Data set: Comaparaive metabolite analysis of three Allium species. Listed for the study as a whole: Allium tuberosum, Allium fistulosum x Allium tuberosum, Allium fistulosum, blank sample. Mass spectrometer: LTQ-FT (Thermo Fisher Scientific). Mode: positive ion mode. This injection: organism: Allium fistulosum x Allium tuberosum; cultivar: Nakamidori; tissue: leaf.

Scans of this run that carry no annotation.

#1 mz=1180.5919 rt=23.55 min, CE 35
521.4717:34
609.6512:8
642.1407:61
660.1370:22
685.6365:44
757.8082:16
872.5494:59
886.5437:34
900.5145:99
920.3927:81
1038.4862:78
1041.3744:62
1059.3594:82
1108.4066:18
1123.8269:53
1150.8828:48
1151.9158:54
1162.1112:100

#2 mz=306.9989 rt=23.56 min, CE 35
130.1122:3
145.0848:14
157.0194:7
173.0967:4
184.0951:7
205.1278:9
229.1288:2
259.2154:2
261.1008:8
262.9753:2
265.8283:100
277.1365:3
288.8303:8
297.8421:3

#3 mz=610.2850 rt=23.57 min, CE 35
174.1256:3
195.0831:15
236.1528:7
365.2156:11
366.2008:4
368.1262:12
380.2287:2
397.2949:100
398.2405:27
434.3005:2
436.1796:13
437.2513:3
448.1671:98
449.2133:28
577.2603:24
578.3283:10
591.3552:2
592.2750:4

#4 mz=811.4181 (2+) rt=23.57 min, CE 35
666.0607:12
680.0721:46
680.9854:11
722.5838:11
723.6517:5
736.5970:100
737.4106:18
738.0457:4
787.8615:13
788.6406:14
793.1087:9
801.6320:5
1065.4884:7
1164.5366:18
1165.5375:12
1166.6239:4
1221.5298:6
1222.4846:4

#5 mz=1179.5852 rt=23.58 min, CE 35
579.4379:15
630.4182:22
800.2817:17
811.4342:32
841.5865:40
919.1119:34
985.8728:43
1033.6818:37
1065.5343:36
1072.7893:84
1090.5964:89
1123.4329:18
1129.5912:77
1142.0726:93
1145.4811:22
1150.9652:77
1156.3215:100
1161.4636:30

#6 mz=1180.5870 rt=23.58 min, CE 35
331.9846:68
415.0848:27
439.4636:51
612.1768:17
677.6830:24
687.2423:54
706.0906:17
810.8361:31
950.1007:23
1048.1465:55
1074.8740:17
1110.1707:46
1118.3348:23
1131.9602:47
1146.0833:52
1156.0458:44
1160.9279:100
1161.9662:15

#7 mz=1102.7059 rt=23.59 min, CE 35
339.1635:6
485.2799:22
486.2315:15
504.2984:7
598.3251:5
607.3550:12
647.2951:32
648.2720:13
665.2583:100
666.3779:67
746.6383:5
860.0792:5
892.3783:11
971.5143:5
1043.5527:13
1044.4486:17
1083.7981:20
1084.7028:27

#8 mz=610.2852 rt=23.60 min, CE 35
195.0402:15
196.0732:2
224.2509:3
236.1657:7
365.2362:10
366.1260:6
368.1527:10
397.2380:94
398.2004:24
434.2769:2
436.2108:13
437.2462:4
448.1843:100
449.2213:20
577.3069:24
578.3537:8
591.2802:2
592.3816:3

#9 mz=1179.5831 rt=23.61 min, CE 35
440.2979:16
443.0463:19
601.0911:19
656.5367:27
897.5510:77
919.1654:100
920.1101:38
926.9358:21
1016.4712:13
1019.3728:14
1024.7634:25
1033.9718:34
1053.5205:55
1115.1876:35
1117.0577:15
1150.3879:16
1157.3962:54
1161.5133:30

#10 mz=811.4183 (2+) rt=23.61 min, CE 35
666.0735:19
679.8084:41
680.5722:47
722.6534:20
728.0196:7
736.4147:100
737.0919:90
788.0920:29
788.9261:8
793.1859:12
801.7115:10
994.5464:8
1065.4857:11
1066.4915:6
1164.6106:27
1165.5149:14
1221.5272:8
1222.5479:7

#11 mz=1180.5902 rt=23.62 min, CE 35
507.2009:42
561.3113:73
577.1223:100
626.4758:50
837.3217:28
869.3451:36
933.9082:33
945.4481:43
981.2701:50
999.0581:50
1008.5071:39
1024.0886:66
1068.3948:73
1108.1842:55
1118.8262:53
1131.1704:33
1136.7584:44
1161.9456:80

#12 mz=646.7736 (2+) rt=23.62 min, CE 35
372.3292:18
409.2006:21
434.4069:16
512.8792:27
556.1445:45
558.7564:39
563.3902:19
584.2576:23
602.0129:42
603.3056:20
614.2592:31
615.4454:22
628.2103:100
629.0538:30
700.5374:34
729.7834:24
754.8755:17
785.1899:34

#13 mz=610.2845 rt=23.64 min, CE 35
195.0863:12
224.0423:2
236.2385:6
336.2328:2
365.2457:12
366.1982:5
368.1230:11
397.2354:100
398.1965:28
434.2437:2
436.3189:12
437.2216:3
448.2245:94
449.3058:23
577.2624:25
578.3593:8
591.3242:2
592.2796:3

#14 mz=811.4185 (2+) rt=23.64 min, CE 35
666.0878:13
679.8821:31
680.5576:26
722.3750:6
723.1351:7
736.5927:100
737.4642:19
788.1719:17
789.0901:5
793.6061:8
801.6904:5
994.5275:4
1065.4589:7
1164.6002:18
1165.5776:9
1166.5723:4
1221.7219:7
1222.6011:4

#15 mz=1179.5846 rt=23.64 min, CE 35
511.4260:18
721.1726:11
910.3285:19
936.2993:24
941.4478:73
967.8895:17
1015.3184:22
1017.7570:11
1037.3921:51
1061.5991:13
1101.2462:12
1138.2500:17
1141.3635:39
1144.6895:62
1147.4336:26
1156.1787:36
1161.2046:100
1162.0591:58

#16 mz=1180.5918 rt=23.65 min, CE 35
377.1856:14
525.0720:20
693.5368:13
742.5605:27
839.1515:6
899.3621:18
919.4034:100
972.3546:31
984.6868:19
995.3676:32
1018.3939:73
1019.0505:11
1034.4094:80
1108.7339:88
1121.0364:42
1130.9116:35
1146.4696:60
1155.6880:56

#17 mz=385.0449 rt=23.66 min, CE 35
136.1688:2
197.0305:4
215.0211:29
255.0660:100
310.8038:4
349.1418:4
350.9864:3
352.0151:5
353.9990:2
366.1852:4
367.0759:8
369.1689:4
370.0497:5

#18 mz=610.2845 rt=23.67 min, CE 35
195.0397:14
224.2529:3
236.1356:7
365.2462:12
366.2908:4
368.1187:11
369.1260:3
397.2421:94
398.2302:27
434.2728:3
436.1111:15
437.1956:3
448.2510:100
449.3568:23
577.3528:26
578.3102:8
592.2677:4

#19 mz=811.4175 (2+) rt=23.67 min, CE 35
666.1513:11
680.0823:46
681.1202:13
722.6085:12
723.6747:3
727.6263:4
736.5963:100
737.5930:23
788.1160:17
789.1201:7
793.5727:5
801.7302:6
1065.4446:6
1066.5081:3
1164.5726:14
1165.5840:10
1221.5876:7
1222.6677:4

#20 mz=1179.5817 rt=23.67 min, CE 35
588.2638:11
666.8358:14
726.3505:26
810.9794:21
996.6323:18
1016.7795:19
1022.5674:17
1033.1760:30
1041.5687:10
1049.2505:25
1069.3755:41
1082.3265:24
1117.0948:16
1135.7855:12
1150.9113:100
1153.0762:22
1156.3180:57
1161.7266:45

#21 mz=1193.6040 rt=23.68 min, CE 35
468.3964:78
501.7817:44
810.6149:85
847.2305:11
932.4362:16
1013.4169:18
1128.6147:44
1132.4695:78
1143.9049:100
1174.0133:68
1175.6802:48

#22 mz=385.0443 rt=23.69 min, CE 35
136.1046:5
197.0555:6
215.0857:32
230.8128:3
255.1574:100
303.1637:3
310.7612:4
318.9552:4
319.9617:13
320.7440:77
347.9927:4
348.9929:6
352.0714:7
366.0105:7
366.9210:11
368.8889:8
370.0024:11
375.4306:3

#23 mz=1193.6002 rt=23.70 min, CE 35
462.2418:10
665.1179:13
691.5086:100
745.3741:11
869.2885:17
986.1147:37
1029.4309:26
1133.2368:88
1149.4834:36

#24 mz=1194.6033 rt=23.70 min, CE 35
415.3636:15
433.1587:9
525.1489:11
559.2621:14
577.2472:100
705.0784:7
723.2888:36
739.2448:8
851.0863:7
867.3235:20
869.0889:9
870.3595:6
887.3878:15
895.8640:10
977.5010:23
1031.1780:24
1070.8949:16
1157.2357:32

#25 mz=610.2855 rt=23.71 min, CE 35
174.1754:2
195.0468:16
224.2663:3
236.1426:7
365.1966:12
366.1236:5
368.1611:13
397.2053:96
398.2182:26
434.2838:3
436.2085:14
437.2667:2
448.2271:100
449.2141:21
577.2941:24
578.2569:9
591.2691:4
592.2635:3

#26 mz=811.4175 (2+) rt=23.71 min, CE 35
666.1337:14
679.8192:27
680.4788:28
722.6699:13
727.7966:6
736.5918:100
737.4974:21
788.0971:16
788.9404:4
793.1700:5
793.9731:5
801.6907:6
1065.5521:8
1066.5260:5
1164.5425:18
1165.6024:10
1221.6376:6
1222.6276:5

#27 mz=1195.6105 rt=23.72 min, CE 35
415.2527:81
578.6315:68
780.3642:49
818.4387:53
838.6146:48
890.8826:51
994.6708:100
1032.5542:58
1033.2594:59
1043.1295:56
1050.0472:46
1064.4089:52
1121.8704:57
1132.4788:44
1138.9558:72
1142.6323:45
1158.2770:84
1173.2019:43

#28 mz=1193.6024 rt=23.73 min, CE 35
552.5139:63
577.1752:84
618.4261:52
730.1874:100
885.6007:46
1012.4614:90
1014.3922:22
1055.4537:28
1072.4751:27
1135.0479:23
1148.4041:69

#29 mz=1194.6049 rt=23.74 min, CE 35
396.9959:56
415.3051:100
531.4282:15
543.5280:19
561.4520:22
577.1947:53
611.1173:12
617.0947:16
657.4884:13
723.3517:70
849.9231:18
869.3782:14
885.0575:34
885.6791:28
1031.3412:56
1120.8669:30
1121.5042:13
1133.8667:33

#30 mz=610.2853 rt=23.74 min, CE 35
195.1316:13
196.1134:2
236.1301:8
336.2111:3
365.2090:12
366.3079:5
368.1830:9
369.2408:3
397.2249:99
398.2378:29
434.2617:3
436.0784:12
437.1833:5
448.1804:100
449.2306:28
577.2781:21
578.2830:11
592.3156:5

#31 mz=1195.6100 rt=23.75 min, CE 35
416.4080:21
667.3125:32
669.6116:38
723.5331:46
787.0171:23
851.4141:30
882.2257:25
888.0597:18
1023.2692:19
1030.9442:23
1051.1071:77
1085.6101:22
1090.5083:26
1100.6011:30
1122.2068:58
1138.2251:60
1142.2981:35
1176.9299:100

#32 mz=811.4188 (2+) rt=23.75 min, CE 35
666.0723:14
679.7933:25
680.5467:29
722.6487:10
727.7712:4
736.5721:100
737.4916:18
788.1248:18
789.0339:4
792.9511:4
793.8122:6
802.0473:5
994.4538:4
1065.5170:7
1164.5735:16
1165.5521:10
1221.5074:6
1222.5505:5

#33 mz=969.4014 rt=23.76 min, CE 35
369.2994:5
460.3647:5
492.2262:33
613.1824:14
627.1743:5
636.2807:11
645.1646:100
757.1733:8
775.0942:13
789.1979:54
806.6174:19
807.2377:46
915.1707:3
919.3193:9
923.4814:3
933.3257:5
937.3250:19
951.2138:35

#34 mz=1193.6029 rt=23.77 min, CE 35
384.1782:62
415.1677:100
723.1963:30
954.4719:52
985.4222:75
993.8845:87
1027.1194:23
1039.4117:39
1046.5251:83
1098.5929:35
1109.9497:26
1176.3752:69

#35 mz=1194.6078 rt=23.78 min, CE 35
397.2673:17
399.0632:25
415.1285:67
438.9792:17
573.5276:18
577.2183:100
723.2438:76
739.3678:24
740.6885:16
810.4603:16
885.4014:44
995.3230:34
1031.0867:61
1066.1892:20
1070.4854:21
1103.3370:15
1121.4551:15
1175.7275:17

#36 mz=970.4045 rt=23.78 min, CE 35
460.0763:5
492.0946:31
493.1284:11
613.1890:15
614.1653:6
636.2497:5
645.1191:100
646.1671:32
757.1202:6
775.1974:10
789.1398:30
790.2020:13
807.0370:60
808.1491:24
937.1583:14
938.3272:7
951.1868:19
952.2659:12

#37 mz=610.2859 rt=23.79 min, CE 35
174.1546:3
195.0404:16
224.1882:3
236.1272:7
365.2639:14
366.2231:5
368.1769:13
369.3082:3
397.2301:96
398.2321:25
434.2841:3
436.2443:16
437.2800:3
448.2416:100
449.2453:19
577.3328:24
578.3314:9
592.1782:3

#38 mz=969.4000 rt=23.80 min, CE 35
369.1603:4
416.2247:9
432.1251:5
460.1140:6
492.2870:50
613.3073:17
636.3732:6
645.0651:100
757.1133:8
775.3255:11
789.2713:26
806.9540:69
919.3121:6
923.2509:9
933.2368:5
936.7934:5
937.3954:25
951.2369:29

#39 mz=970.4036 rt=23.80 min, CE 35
369.3020:3
416.2552:2
432.2512:3
460.2332:4
480.1949:3
492.1721:36
613.1180:18
645.0782:100
646.1299:2
757.1745:2
775.2254:11
779.0821:3
789.2148:14
807.0458:70
919.2928:3
933.3102:2
937.2064:13
951.1650:16

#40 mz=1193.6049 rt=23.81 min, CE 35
547.1507:86
563.2876:35
954.5594:75
1013.2006:41
1030.6680:44
1117.1914:45
1164.1863:37
1178.0740:100

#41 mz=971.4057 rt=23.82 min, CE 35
492.0783:56
493.2083:67
494.3077:29
613.2355:25
614.0602:29
615.1400:19
645.2945:55
646.1669:100
647.1739:64
776.1376:21
777.3108:18
790.2927:20
808.1596:53
809.2208:61
924.6212:24
938.2385:26
952.2888:29
953.3730:21

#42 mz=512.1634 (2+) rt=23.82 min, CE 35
350.0709:47
421.3387:2
422.1388:4
430.9203:100
432.0556:3
433.0680:4
451.4909:5
667.2554:5
698.3032:6
699.1538:40
861.1381:2

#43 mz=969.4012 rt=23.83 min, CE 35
327.2280:5
369.2279:6
371.1038:7
416.3798:5
432.3012:6
460.1611:8
492.1493:67
613.2605:29
645.0147:100
775.1354:19
779.1017:7
789.2475:23
807.1146:72
915.4538:5
919.4627:6
923.6418:7
937.2786:34
951.1465:14

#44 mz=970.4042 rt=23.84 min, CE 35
369.2543:4
432.2337:5
460.2689:5
480.2614:3
492.1453:36
493.0681:2
613.0618:21
645.0690:100
646.1193:4
757.2593:3
775.1310:13
789.1299:8
807.0124:66
808.0135:3
919.2225:3
923.2755:3
937.1348:14
951.2205:10

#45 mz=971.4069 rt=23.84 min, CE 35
432.2300:14
492.1049:59
493.1945:26
494.3027:54
614.2209:22
615.0804:20
645.2910:56
646.3311:100
647.2250:91
776.2691:19
791.1206:22
807.0949:13
808.2465:27
809.0082:86
925.3342:26
938.4480:15
939.3012:63
953.0767:27

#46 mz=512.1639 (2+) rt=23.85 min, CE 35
350.0934:41
421.5826:4
422.2394:7
430.8906:100
431.9556:3
432.8954:2
442.6602:4
450.8358:3
451.6063:4
666.2183:3
667.2314:4
698.2859:6
699.1772:28
861.0305:4

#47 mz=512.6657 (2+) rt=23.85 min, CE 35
350.1848:40
422.0698:6
430.9648:100
431.6331:9
432.6592:3
434.4349:2
451.5157:6
667.1375:7
699.1029:40
700.1663:4
860.9684:3

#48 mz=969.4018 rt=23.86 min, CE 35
369.2359:6
371.3768:4
460.1050:11
480.3311:5
492.2183:41
613.0138:31
645.1489:100
757.3296:8
761.2034:4
775.2072:13
779.1675:7
789.2469:9
807.1964:50
813.9308:4
919.2552:7
923.3351:13
937.2676:26
951.2349:18

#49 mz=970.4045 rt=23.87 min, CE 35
369.3079:3
432.2562:4
460.1334:5
480.2783:2
492.1658:32
613.1389:22
645.0998:100
646.0761:4
757.1575:3
775.1432:11
779.1239:2
789.3006:7
807.0775:70
919.1171:2
923.4421:2
937.1507:11
938.2797:3
951.1314:9

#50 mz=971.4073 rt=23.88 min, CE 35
404.4536:8
492.2381:31
493.2712:22
615.0932:22
645.0215:14
646.3777:48
647.2293:100
747.2156:12
776.2795:11
777.4355:17
791.1702:9
806.6518:10
807.8761:17
809.0920:53
935.3541:9
939.1288:29
952.5154:11
953.3190:14

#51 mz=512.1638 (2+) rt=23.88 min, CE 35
350.0712:46
422.0627:9
430.9617:100
432.1333:5
433.1877:4
451.5057:8
470.7825:3
481.9296:3
482.9973:2
493.3019:4
494.0746:4
495.7110:3
667.2062:6
681.2348:2
698.5375:5
699.1757:41
700.2243:3
861.2017:3

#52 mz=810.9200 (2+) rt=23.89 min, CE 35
666.0539:23
680.0593:81
680.9847:9
722.6130:21
723.5944:5
728.0896:8
736.3788:100
736.9944:83
788.1157:28
788.9392:9
793.1367:13
994.3856:6
1065.5251:11
1066.6049:6
1164.4758:23
1165.5359:17
1221.6055:13
1222.6841:7

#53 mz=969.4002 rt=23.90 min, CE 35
369.1513:4
432.3363:7
460.1904:4
480.1966:4
492.2525:47
613.1262:38
645.1417:100
739.1583:4
757.1323:4
771.4283:4
775.0800:18
789.3315:16
806.4831:13
807.1246:59
919.1660:7
923.3099:11
937.2697:22
951.3467:11

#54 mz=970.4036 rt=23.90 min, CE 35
460.2520:5
492.2763:38
493.1988:9
613.0931:24
614.0959:6
645.1008:100
646.0583:23
757.3976:8
775.1118:12
788.9808:19
790.0434:7
807.1070:67
808.1868:5
933.0342:5
937.1687:17
938.2896:6
951.2356:17
952.0988:8

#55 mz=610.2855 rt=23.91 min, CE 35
195.0536:14
236.1385:7
336.1875:2
365.2461:10
366.2563:6
368.1725:11
397.2242:96
398.2704:27
413.2264:2
434.1545:3
436.2311:13
437.1623:4
448.2064:100
449.2161:23
577.2476:23
578.2606:9
591.2709:3
592.3774:3

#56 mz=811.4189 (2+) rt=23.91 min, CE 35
665.7925:7
666.5544:7
680.0990:46
681.0622:8
722.6646:12
728.0517:5
736.6111:100
737.5208:16
787.8056:11
788.6541:11
793.2565:7
801.7761:6
1065.4661:8
1066.5237:5
1164.5464:15
1165.5736:10
1221.5627:7
1222.5364:4

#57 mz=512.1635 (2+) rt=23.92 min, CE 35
350.0587:43
421.6210:6
422.2508:9
430.9456:100
432.0768:5
432.8935:2
433.6235:3
451.4200:13
470.8895:5
481.9776:3
493.1052:4
494.0086:5
496.2609:4
667.2222:7
698.3019:5
699.1276:39
861.1843:5

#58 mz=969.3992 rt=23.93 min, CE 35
448.4724:9
492.1914:51
581.9525:7
613.1566:34
644.5430:7
645.2303:100
775.2280:20
779.2014:6
789.3139:92
806.8769:94
886.7866:12
901.1893:6
915.3909:8
918.8088:6
923.5056:7
933.2645:22
937.1853:46
951.0916:93

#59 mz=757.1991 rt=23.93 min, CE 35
287.0555:86
291.0787:18
309.0289:100
369.2315:33
381.1207:47
387.1420:29
449.1136:44
529.1592:12
553.4296:17
593.0503:14
594.8711:30
712.8991:14
719.5433:13
720.2421:22
724.3710:12
738.6409:62
739.3427:21
741.6196:14

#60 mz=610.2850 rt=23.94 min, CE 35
195.1431:15
224.1399:3
236.1560:7
365.2484:12
366.2397:4
368.1643:12
369.2308:2
397.2866:100
398.2985:25
434.2632:3
436.1615:14
437.2892:2
448.2238:99
449.2587:23
577.2864:23
578.3191:9
591.2357:2
592.3004:3
